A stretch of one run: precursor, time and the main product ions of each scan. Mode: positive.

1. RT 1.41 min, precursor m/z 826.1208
      Mass  INTENSITY
---------------------
  622.0281        999
  188.0683        282
  205.0972        254
  623.0301        193
  644.0038        129
  206.1052         91
  624.0356         68
  540.0087         65
  289.9429         56
  558.0234         53
  645.0211         50
  311.9505         49
  457.9798         46
  367.1438         43
  225.9346         41
  477.9950         40
  135.0022         37
  388.8975         37
  332.9312         35
  333.9360         35
  309.9511         34
  637.0350         34
  227.9739         33
  622.4283         33
  774.2766         33
  441.0753         32
  201.0806         30
  331.9469         30

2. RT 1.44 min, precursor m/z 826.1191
      Mass  INTENSITY
---------------------
  622.0315        999
  205.0947        263
  623.0325        235
  558.0103         72
  188.0692         62
  478.9753         49
  685.0014         49
  477.9868         48
  189.0746         46
  204.9780         41
  205.0508         41
  393.9725         41
  644.0076         41
  332.9354         37
  540.0195         37
  270.0045         33
  737.9895         33
  230.9724         30
  331.9487         30
  168.0007         29
  262.1625         29
  509.5912         29
  637.8798         29
  206.0886         28
  747.0103         28
  149.9446         27
  463.0258         27
  622.8593         27

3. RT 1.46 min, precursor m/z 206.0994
      Mass  INTENSITY
---------------------
  188.0697        999
  146.0589        466
  159.0908        112
  189.0731        110
  118.0641        108
  144.0786         96
  170.0623         48
  132.0795         45
  130.0643         40
  143.0709         30
  142.0645         29
  117.0569         28
  206.0974         22

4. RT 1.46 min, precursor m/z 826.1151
      Mass  INTENSITY
---------------------
  622.0300        999
  188.0678        230
  205.0979        214
  623.0325        153
  189.0713         74
  540.0084         69
  206.1027         56
  425.0023         45
  478.9973         42
  539.9433         40
  159.0926         39
   85.0300         35
  144.0811         34
  217.0395         34
  328.9525         34
  615.9070         34
  247.9952         33
  377.0554         32
  622.8331         31
  210.0713         28
  229.9227         28
  175.0331         27
  373.9583         27
  192.9691         26
  379.0714         26
  456.9753         26
  697.1960         26
  146.0546         25

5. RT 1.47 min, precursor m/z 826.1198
      Mass  INTENSITY
---------------------
  622.0287        999
  205.0964        344
  188.0706        302
  623.0306        172
  539.9991         78
  206.1008         70
  146.0563         42
  269.9328         41
  373.9677         34
  497.0221         34
  477.9910         33
  287.9473         32
  505.0316         32
  446.0194         31
  621.7403         31
  413.9744         30
  247.9316         29
  542.0040         29
  235.7455         27
  188.0283         26
  246.9183         26
  621.9709         26
  310.9984         25
  226.9741         24
  333.9421         24
  327.0669         23
  411.9714         23
  477.0121         23

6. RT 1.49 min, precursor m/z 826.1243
      Mass  INTENSITY
---------------------
  622.0281        999
  205.0973        312
  188.0691        133
  623.0410         99
  540.0111         53
  621.9523         47
  477.9806         41
  206.0949         37
  248.9273         33
  311.9413         31
  212.9230         26
  419.1012         25
  416.9520         24
  147.0635         23
  393.9736         23
  118.0629         22
  146.0549         20

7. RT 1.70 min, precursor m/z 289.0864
      Mass  INTENSITY
---------------------
  289.0906        999
  141.0401        100
  164.9824         98
  241.0726         89
  171.1138         80
  248.9399         74
   84.0804         71
  247.0295         59
  168.0854         56
  180.0892         50

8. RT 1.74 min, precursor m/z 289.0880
      Mass  INTENSITY
---------------------
  289.0875        999
  266.9241         92
  116.0752         49
  246.0559         49
  287.1484         46
  175.9149         45
  177.0410         41
  259.9687         40
  124.0743         37
  212.1273         37
  262.0543         34
  189.1197         32
  203.0182         31
  143.1109         28
  208.8824         26
  231.0807         26
  283.8762         25

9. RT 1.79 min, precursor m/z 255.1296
      Mass  INTENSITY
---------------------
  239.1478        999
  133.0846        270
   89.0590        162
  240.1501         40
  177.1109         32
  134.0878         27
  208.1275         27
  195.1225         26

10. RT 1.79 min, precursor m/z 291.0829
      Mass  INTENSITY
---------------------
  289.0883        999
  202.1165         69
  228.8447         69
  257.0338         65
  173.1151         63
  266.0024         56
  221.0641         52
  159.0813         48
  159.0330         40
  131.9428         38
  189.1215         38
  199.0076         38
  143.9860         31

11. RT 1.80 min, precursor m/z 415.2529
      Mass  INTENSITY
---------------------
  217.1171        999
  198.1278        113
  199.1481        113
  373.8660        105
  183.0374         97
  218.1294         91
  315.0157         86
  359.2269         78
  196.9973         75
  324.9380         75
  214.1237         72
  375.0383         70
  353.0703         67
  400.2178         67
  169.0196         64
  237.1349         64
  171.1483         62
  187.1388         62
  272.1584         62
  116.0716         59
  308.1900         56
  386.1924         51
  211.1416         48
  252.9276         48
  302.1722         48
  332.0462         48
  363.1528         46
  126.0575         43

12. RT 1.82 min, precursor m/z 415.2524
      Mass  INTENSITY
---------------------
  217.1178        999
  218.1203        120
  413.2363         91
  219.1230         86
  217.0862         84
  273.0317         84
  172.0031         79
  258.0909         77
  413.1440         77
  131.0184         74
  165.0199         74
  116.0665         65
  277.0409         62
  356.0287         62
  394.8634         62
  300.0669         60
  291.0697         57
  129.0931         55
  219.1046         55
  265.1223         55
  171.1511         53
  278.9493         53
  199.1474         48
  211.1441         48
  257.2509         46
  284.1184         46
  230.1072         43
  239.0840         43

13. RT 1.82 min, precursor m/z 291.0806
      Mass  INTENSITY
---------------------
  289.0900        999
  291.0816        376
  231.0826        188
  265.0992        104
  262.0536        101
  141.9883         98
  253.0555         98
  133.0143         95
  233.0567         95
  227.9138         89
  283.1402         86
  132.1022         83
  207.0500         69
  289.1675         63
  227.1967         48

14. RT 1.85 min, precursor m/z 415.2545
      Mass  INTENSITY
---------------------
  217.1179        999
  243.0686        101
  172.1687         92
  107.0814         90
  245.1404         87
  203.0909         73
  298.1462         69
  133.0604         67
  337.0940         67
  349.0618         64
  237.0565         57
  171.1496         53
  173.1211         53
  199.1105         53
  265.0588         53
  187.0226         51
  187.1397         51
  339.2213         48
  101.0602         46
  313.0871         46
  116.0740         44
  119.0798         44
  226.8907         44
  317.9015         44
  215.0746         41
  218.9566         41
  228.1273         41
  246.0674         41

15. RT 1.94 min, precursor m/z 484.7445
      Mass  INTENSITY
---------------------
  405.7080        999
  406.2111        390
  484.7413        311
  173.0939        165
  174.1013        120
  186.0713        120
  169.0972        105
  131.0765        101
  479.1479        101
  482.2241        101
  203.1045         91
  165.0959         89
  370.1350         89
  300.1030         84
  436.1035         84
  178.0838         79
  285.1518         79
  171.1117         77
  231.0980         77
  238.9502         74
  169.1306         72
  319.0750         72
  396.6867         72
  305.1665         69
  159.0721         67
  468.2503         67
  213.0864         65
  170.1367         62

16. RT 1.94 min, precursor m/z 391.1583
      Mass  INTENSITY
---------------------
  391.1548        999
  303.1418        496
  347.1662        169
  304.1386        121
  355.1905        121
  297.1937        115
  132.0709        108
  370.0257        105
  230.1290         99
  245.1083         95
  318.9484         95
  323.0054         92
  330.1649         92
  262.0063         89
  220.1057         86
  338.9325         86
  155.0819         83
  301.0618         83
  379.3423         83
  156.0632         76
  386.3728         76
  367.0160         70
  120.9761         67
  231.1379         67
  329.3348         67
  356.1874         67
  195.0802         64
  213.0434         64

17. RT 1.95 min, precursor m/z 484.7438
      Mass  INTENSITY
---------------------
  405.7109        999
  406.2147        246
  131.0797        181
  173.0916        151
  484.7410        114
  406.7077         91
  159.0803         69
  396.7200         69
  482.2595         69
  482.1785         67
  445.1801         63
  213.0812         62
  311.1671         60
  110.0751         56
  192.1043         56
  481.8812         56
  169.0936         55
  368.2002         55
  413.2378         55
  331.2163         53
  269.1335         51
  197.1066         49
  335.0450         49
  341.1899         49
  406.1438         49
  461.7222         49
  473.2199         49
  194.1327         47

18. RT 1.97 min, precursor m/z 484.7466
      Mass  INTENSITY
---------------------
  405.7058        999
  406.2109        402
  484.7504        271
  406.7114        131
  411.2228         90
  405.0627         88
  432.3435         80
  405.6631         72
  141.0999         70
  250.0343         70
  248.1357         68
  138.0495         62
  481.3189         62
  156.0784         60
  239.0875         60
  422.2206         60
  262.1187         58
  356.2450         58
  475.7470         58
  482.2515         58
  319.0155         56
  476.2390         56
  265.1276         54
  283.1862         54
  189.0544         52
  254.0785         52
  266.1290         52
  412.2172         50

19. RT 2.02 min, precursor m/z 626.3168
      Mass  INTENSITY
---------------------
  623.0319        999
  624.0335        206
  541.0119        113
  626.3157         97
  622.0223         76
  351.9649         44
  246.9242         39
  245.9366         36
  269.9331         33
  289.9438         33
  287.9492         32
  559.0256         32
  542.0080         32
  329.9628         29
  478.0155         29
  393.9697         28
  247.9297         27
  243.9362         26
  245.1176         26
  413.9740         26
  477.9891         26
  288.9357         24
  274.9313         22
  309.9435         22
  342.1642         22
  414.9758         20

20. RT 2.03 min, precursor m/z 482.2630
      Mass  INTENSITY
---------------------
  405.7095        999
  482.2596        965
  141.1010        399
  367.1979        399
  406.2119        344
  199.1039        320
  169.0927        297
  411.2215        286
  296.1617        259
  159.0765        242
  480.2557        235
  480.1642        218
  363.2410        153
  406.7052        150
  418.1548        150
  167.1292        147
  224.1138        140
  464.2448        133
  173.0923        130
  126.0558        119
  279.1491        112
  314.1700        112
  366.9764        112
  242.1254        106
  258.1557        106
  368.2031        106
  480.6799        106
  398.2463        102

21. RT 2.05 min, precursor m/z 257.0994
      Mass  INTENSITY
---------------------
  257.0990        999
  239.1498        146
   86.0963         87
  126.0508         68
  198.1460         62
  219.0495         53
  115.0844         45
  215.1397         45
  114.0523         42
  127.9733         40
  199.1435         40
  232.9372         39
  152.1033         37
  125.0723         34
  185.8099         31
  202.0361         29
  207.0499         29
  238.0974         29

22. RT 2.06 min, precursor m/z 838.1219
      Mass  INTENSITY
---------------------
  622.0291        999
  144.0826        179
  623.0359        158
  217.0934        144
  540.0039        130
  415.9734         96
  624.0231         81
  463.4907         71
  438.2089         57
  205.1057         51
  434.2534         47
  554.8385         44
  274.9393         43
  722.0512         43
  172.0927         41
  219.1071         40
  261.1114         40
  332.9582         40
  366.9873         40
  544.7214         40
   84.0801         38
  280.1164         38
  588.0782         38
  455.9771         36
  531.9207         36
  707.5300         36
  749.5120         36
  116.0696         35

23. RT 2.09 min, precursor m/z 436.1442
      Mass  INTENSITY
---------------------
  400.1258        999
  238.0724        221
  182.0441        216
  298.0934        210
  196.0619        201
  178.0505        176
  280.0870        163
  192.0624        147
  122.0569        140
  340.1002        140
  220.0622        136
  353.1914        132
  418.1242        129
  419.1438        116
  151.0357        109
  420.1441         96
  219.1221         89
  244.0882         89
  376.1186         89
  192.0945         87
  358.1171         87
  414.7001         87
  152.0781         80
  197.0418         80
  200.9948         78
  268.8813         76
  150.0514         74
  248.1476         74

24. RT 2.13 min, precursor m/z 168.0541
      Mass  INTENSITY
---------------------
  168.0540        999
  139.0508        261
  126.0402        110
  162.0043         88
   84.9594         71
  148.0538         68
  151.0964         65
  147.0344         50
  116.9614         46
  141.0184         46
  128.1032         35
  159.0348         35
  161.9753         35
  120.0794         33
  163.0225         30
  140.0652         27

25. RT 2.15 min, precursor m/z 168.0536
      Mass  INTENSITY
---------------------
  168.0536        999
  139.0499        148
  148.0548        104
  113.0347         85
  163.0277         53
  150.0556         51
   81.0471         35
  125.9899         35
  142.0427         32
  155.0449         30
  141.0904         28
  143.9971         28
   84.9634         27
   88.9883         26
  114.9678         25
  126.0411         25
   90.9438         21

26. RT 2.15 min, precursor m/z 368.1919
      Mass  INTENSITY
---------------------
  321.1210        999
  368.1884        280
  322.1204        248
  239.1445        204
  251.0790        153
  133.0869        148
  233.0713         98
   89.0581         91
  277.0949         91
  120.0772         87
  158.0666         66
  352.1756         64
   87.0405         61
  136.0759         57
  163.0320         57
  240.0638         55
  241.1204         55
  131.0428         53
  138.0251         53
  323.1249         53
  343.8938         53
  195.0507         51
  177.1191         49
  114.0917         47
  235.8620         45
  358.6719         45
  151.0929         44
  130.0482         42

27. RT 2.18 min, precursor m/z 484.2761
      Mass  INTENSITY
---------------------
  213.1229        999
  314.1680        129
  484.2757        116
  214.1243        114
  171.1137        112
  143.1185         98
  116.0691         77
  315.1733         53
  270.1473         52
  272.1569         42
  199.1155         39
  181.0978         34
  313.8743         32
  466.2774         29
  237.1264         28
  351.2278         28
  334.1763         26
  325.1873         25
  262.1593         25
  444.1891         24
  455.4349         24
  154.9436         23
  255.1550         22
  296.1641         21
  468.2470         21
  144.1107         20
  265.1299         20
  312.0266         20

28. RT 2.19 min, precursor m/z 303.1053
      Mass  INTENSITY
---------------------
  303.1032        999
  239.0263        153
   84.0816         96
  207.0477         85
  227.1772         83
  147.0777         79
  284.1759         77
  129.1045         72
  241.1429         72
  197.9317         70
  173.1281         66
  297.1991         66
  124.0630         63
  156.0748         63
  284.1230         63
   86.0981         57
  129.0515         50
  235.9977         50
  301.1210         46
  199.1817         44
  205.0405         42
  298.7946         42
  238.9969         39
  247.1891         39
  239.1105         35

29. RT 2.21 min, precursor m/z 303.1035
      Mass  INTENSITY
---------------------
  303.1031        999
  239.0267        192
  274.0245        130
  116.0681        106
  199.1785        106
  143.0804         99
  257.0696         96
  283.1516         83
  221.0884         80
  134.0275         78
  203.0043         75
  230.1540         65
  288.0891         62
  231.0680         60
  143.1190         57
  185.0693         54
  264.9030         54
  281.0358         54
  256.0794         52
  232.8542         49
  176.9383         47
  235.9947         44
  255.9057         44
  301.1128         42

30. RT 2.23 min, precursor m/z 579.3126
      Mass  INTENSITY
---------------------
  579.3124        999
  213.1200        202
  169.0966        199
  214.1239        193
  577.2729        188
  126.0551        185
  367.1922        176
  299.8440        161
  207.0752        103
  118.0881         97
  251.0761         97
  314.1710         97
  481.1189         94
  466.2308         91
  170.1425         88
  507.2643         88
  286.1203         82
  443.1579         82
  309.0677         79
  462.2021         79
  508.2235         79
  510.2967         79
  138.0695         76
  234.9869         76
  316.1069         76
  360.1280         76
  451.2167         76
  516.5825         76

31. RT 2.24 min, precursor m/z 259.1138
      Mass  INTENSITY
---------------------
  259.1136        999
   88.0406        108
  201.1250        108
  229.1215        102
  241.0802         99
  115.0211         89
  236.2446         89
  237.0868         86
  130.0887         80
  127.0779         76
  119.0500         67
  170.0744         64
  165.0431         60
  159.0777         57

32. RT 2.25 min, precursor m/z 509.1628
      Mass  INTENSITY
---------------------
  509.1591        999
  197.1249        174
  143.0296        165
  411.2173        151
   89.0573        128
  177.1067         92
  310.0652         92
  507.3024         92
  506.2951         89
  420.1956         87
  506.2531         87
  507.1630         87
  468.8938         85
  316.0989         80
  506.1348         78
  169.1292         76
  378.0254         76
  499.7390         76
  173.0676         73
  270.1447         73
  330.2094         71
  120.0753         69
  217.1180         69
  386.0828         69
  231.0972         64
  393.0589         64
  396.2343         64
  264.1431         62

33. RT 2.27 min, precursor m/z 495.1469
      Mass  INTENSITY
---------------------
  495.1509        999
  375.1976        108
  419.7196         86
  479.2271         78
  315.1106         69
  432.2208         57
  491.7342         54
  493.1924         53
  214.0953         51
  106.0505         48
  460.4750         48
  385.2178         45
  255.1187         44
  150.0521         42
  231.0904         42
  395.2334         42
  237.1243         41
  491.6766         41
  120.0653         39
  126.0558         39
  180.9759         39
  266.1415         39
  366.9583         39
  417.1797         39
  487.2534         39
  490.0179         39
  151.0325         38
  320.0592         38

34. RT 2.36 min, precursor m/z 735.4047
      Mass  INTENSITY
---------------------
  735.4064        999
  371.1909        666
  169.0972        225
  372.1954        217
  274.1394        215
  266.1484        182
  664.3632         91
  365.2216         89
  199.1078         76
  462.2628         74
  141.1007         61
  171.1108         40
  195.1156         37
  267.1523         33
  665.3519         31
  130.0495         28
  309.0492         28
  622.8329         28
  724.4354         27
  604.2883         26
  672.7253         26
  177.0829         25
  267.1841         25
  369.8185         24
  579.5721         24
  333.9504         23
  169.1303         22
  170.1015         22

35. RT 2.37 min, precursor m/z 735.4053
      Mass  INTENSITY
---------------------
  735.4000        999
  371.1938        959
  266.1519        209
  372.1946        188
  365.2191        140
  195.1141        138
  169.0970        136
  177.0826        130
  337.2224        107
  274.1419        101
  275.1400         66
  366.2203         66
  204.0898         63
  171.1126         58
  462.2652         58
  664.3591         53
  316.0949         51
  584.7111         49
  169.1358         46
  676.9803         46
  542.7402         45
  178.0843         40
  197.0903         40
  267.1460         40
  429.7153         39
  604.3098         39
  732.8488         39
  399.9883         36

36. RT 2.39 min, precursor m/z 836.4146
      Mass  INTENSITY
---------------------
  294.1783        999
  836.4117        890
  213.1221        838
  624.2958        661
  510.2957        618
  506.2986        382
  242.0784        369
  195.1103        282
  725.3483        261
  266.1848        195
  116.0684        189
  606.2966        189
  295.1857        186
  212.1380        183
  185.0559        146
  204.0696        143
  625.3171        143
  395.2277        136
  758.3475        136
  199.0987        133
  260.0963        124
  543.1251        124
  827.3571        121
  626.3065        118
  186.0695        112
  364.2361        109
  640.3184        105
  729.5043        105

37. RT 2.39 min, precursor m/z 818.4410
      Mass  INTENSITY
---------------------
  818.4451        999
  371.1917        574
  274.1367        298
  155.0831        223
  127.0856        172
  252.1315        149
  664.3635        145
  448.2633        115
  420.2590        113
  814.3972         83
  212.1434         81
  449.2606         79
  471.0956         79
  349.1931         77
  680.6794         74
  754.1683         74
  546.3339         72
  582.5912         72
  729.6022         72
  337.0514         70
  740.1755         70
  486.1703         68
  608.6515         68
  199.1492         66
  701.2084         66
  156.0913         62
  161.0952         60
  351.1958         60

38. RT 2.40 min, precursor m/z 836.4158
      Mass  INTENSITY
---------------------
  836.4131        999
  294.1793        755
  213.1240        705
  506.2971        583
  510.2933        554
  624.3026        425
  212.1370        253
  725.3537        249
  395.2340        207
  331.1254        192
  195.1127        164
  214.1276        155
  295.1795        144
  507.3065        122
  239.1039        120
  266.1813        115
  625.3046        111
  298.1713        107
  169.1405        100
  137.0591         90
  480.2058         89
  537.2783         89
  525.2382         81
  377.2125         79
  313.1552         78
  395.1998         78
  511.3222         78
  497.2306         76

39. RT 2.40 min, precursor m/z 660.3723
      Mass  INTENSITY
---------------------
  660.3719        999
  448.2574        469
  155.0797        390
  213.1253        300
  252.1356        202
  420.2665        172
  506.2953        140
  266.1915        132
  449.2605        132
  294.1828        116
  195.1108        106
  351.1973         93
  349.1854         91
  421.2601         82
  181.1316         67
  545.3040         66
  177.1021         62
  253.1358         61
  619.0185         60
  267.1873         56
  517.2795         54
  167.1200         53
  459.1758         53
  349.6703         50
  605.0903         50
  657.3505         45
  202.1200         43
  496.7204         43

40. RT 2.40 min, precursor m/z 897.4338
      Mass  INTENSITY
---------------------
  897.4366        999
  510.2949        677
  894.4370        473
  395.2224        461
  270.1063        360
  213.1235        299
  212.1377        290
  511.2851        284
  895.4291        275
  506.2978        239
  298.1782        234
  893.4233        225
  195.1147        219
  294.1790        207
  681.3022        207
  782.3636        201
  351.1993        189
  485.2009        189
  169.1326        183
  653.3209        174
  377.2158        171
  294.1505        168
  242.0751        165
  682.3144        163
  512.2875        157
  343.1243        148
  893.4849        142
  266.1813        136

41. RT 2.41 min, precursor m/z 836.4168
      Mass  INTENSITY
---------------------
  836.4200        999
  213.1231        421
  294.1783        340
  506.3000        294
  624.3014        293
  510.2940        272
  242.0772        129
  266.1840         91
  204.0818         83
  295.1783         78
  625.3049         77
  331.1231         72
  195.1110         71
  429.1778         64
  197.1317         62
  395.2285         62
  167.1181         61
  214.1272         59
  400.1758         56
  260.0859         54
  409.1982         51
  428.1744         51
  298.1750         48
  212.1340         46
  185.0529         45
  422.2456         45
  726.3626         45
  126.0530         42

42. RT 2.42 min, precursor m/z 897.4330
      Mass  INTENSITY
---------------------
  897.4351        999
  510.2932        647
  894.4394        323
  893.4327        259
  294.1836        220
  213.1203        190
  506.2946        190
  395.2280        181
  682.3174        176
  511.2949        174
  681.3232        169
  782.3756        156
  298.1813        139
  195.1166        127
  485.2040        113
  270.1080        100
  370.1331         97
  895.4352         97
  214.1256         85
  299.1010         80
  197.1351         78
  212.1377         75
  466.2671         71
  582.2501         69
  377.1273         68
  413.2323         68
  285.1690         66
  295.1881         66

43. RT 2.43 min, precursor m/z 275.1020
      Mass  INTENSITY
---------------------
  202.0858        999
  159.0916        733
  184.0742        522
  275.1034        324
  258.0755        249
  168.0755        220
  229.0960        178
  130.0620        171
  203.0861        167
  160.0932        149
  129.0679        109
  194.0554        107
  212.0690        106
  156.0893         96
  185.0809         93
  131.0658         80
  273.0954         65
   86.0942         62
  118.0616         58
  185.1165         58
  232.7641         58
  265.9838         58
  128.0611         55
  188.0728         55
  135.0300         49
  155.0698         47
  167.0760         47
  171.0645         47

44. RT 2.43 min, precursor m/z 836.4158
      Mass  INTENSITY
---------------------
  836.4167        999
  506.2965        676
  213.1212        621
  624.2944        452
  294.1839        405
  510.2921        345
  595.0251        210
  242.0771        150
  169.1341        134
  395.2190        132
  295.1776        128
  266.1871        119
  195.1135        114
  525.2206        114
  204.0857        103
  212.1409        103
  625.2942        101
  303.1223         98
  507.2996         98
  697.3447         94
  185.0570         87
  725.3362         81
  214.1250         78
  428.1671         76
  314.1297         74
  417.0544         72
  832.3913         72
  607.2247         70

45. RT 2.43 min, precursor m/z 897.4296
      Mass  INTENSITY
---------------------
  510.2923        999
  897.4288        862
  294.1794        659
  681.3212        559
  894.4421        505
  893.4533        389
  195.1152        366
  298.1724        335
  682.3202        283
  782.3654        281
  395.2298        273
  506.2945        203
  511.2901        190
  171.0744        183
  388.1410        175
  507.2942        175
  270.1059        160
  783.3714        160
  197.1261        157
  311.2114        144
  213.1257        131
  212.1404        126
  231.1233        118
  341.0155        113
  622.0255        113
  173.0621        111
  269.1527        103
  261.0932         98

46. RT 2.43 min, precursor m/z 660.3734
      Mass  INTENSITY
---------------------
  660.3713        999
  213.1201        260
  155.0815        231
  252.1319        191
  448.2551        164
  349.1910        136
  294.1776        107
  449.2544         96
  506.2928         81
  266.1826         78
  127.0825         76
  351.1993         66
  391.2310         63
  361.6555         61
  224.1395         59
  263.1400         55
  292.1856         53
  421.2768         45
  450.2664         45
  428.1831         42
  409.0211         40
  128.0896         39
  169.1310         39
  253.1354         39
  422.2705         39
  476.0906         39
  528.2870         39
  545.3049         38

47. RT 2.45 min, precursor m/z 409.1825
      Mass  INTENSITY
---------------------
  407.1883        999
  409.1838        367
  363.1634         37
  197.1275         25
  215.1408         23
  231.0821         21

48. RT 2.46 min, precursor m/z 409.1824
      Mass  INTENSITY
---------------------
  407.1883        999
  409.1840        626
  349.1815         53
  197.1280         46
  296.1997         36
  169.1305         30
  215.1402         28

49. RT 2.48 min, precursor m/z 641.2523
      Mass  INTENSITY
---------------------
  371.2263        999
  133.0847        225
  372.2321        186
  271.0317        158
   89.0583        155
  156.0110        117
  177.1114         94
  283.1735         26
  272.0300         22

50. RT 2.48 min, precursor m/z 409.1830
      Mass  INTENSITY
---------------------
  407.1881        999
  409.1857        152
  349.1813        103

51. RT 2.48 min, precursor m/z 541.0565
      Mass  INTENSITY
---------------------
  271.0303        999
  156.0103        397
  272.0342        167
  273.0275         88
  157.0133         49
  158.0057         22

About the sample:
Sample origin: Homo sapiens
Acquired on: maXis impact HD
Preparation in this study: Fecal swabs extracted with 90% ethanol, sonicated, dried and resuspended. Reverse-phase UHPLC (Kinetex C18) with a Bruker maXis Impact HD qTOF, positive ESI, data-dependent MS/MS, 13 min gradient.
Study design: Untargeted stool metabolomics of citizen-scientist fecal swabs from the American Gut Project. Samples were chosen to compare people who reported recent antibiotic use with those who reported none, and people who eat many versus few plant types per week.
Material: stool (fecal swab)
Extract: 90% ethanol-water
Method: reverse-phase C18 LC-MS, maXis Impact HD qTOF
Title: American Gut Phase 1 - Metabolomics
Repository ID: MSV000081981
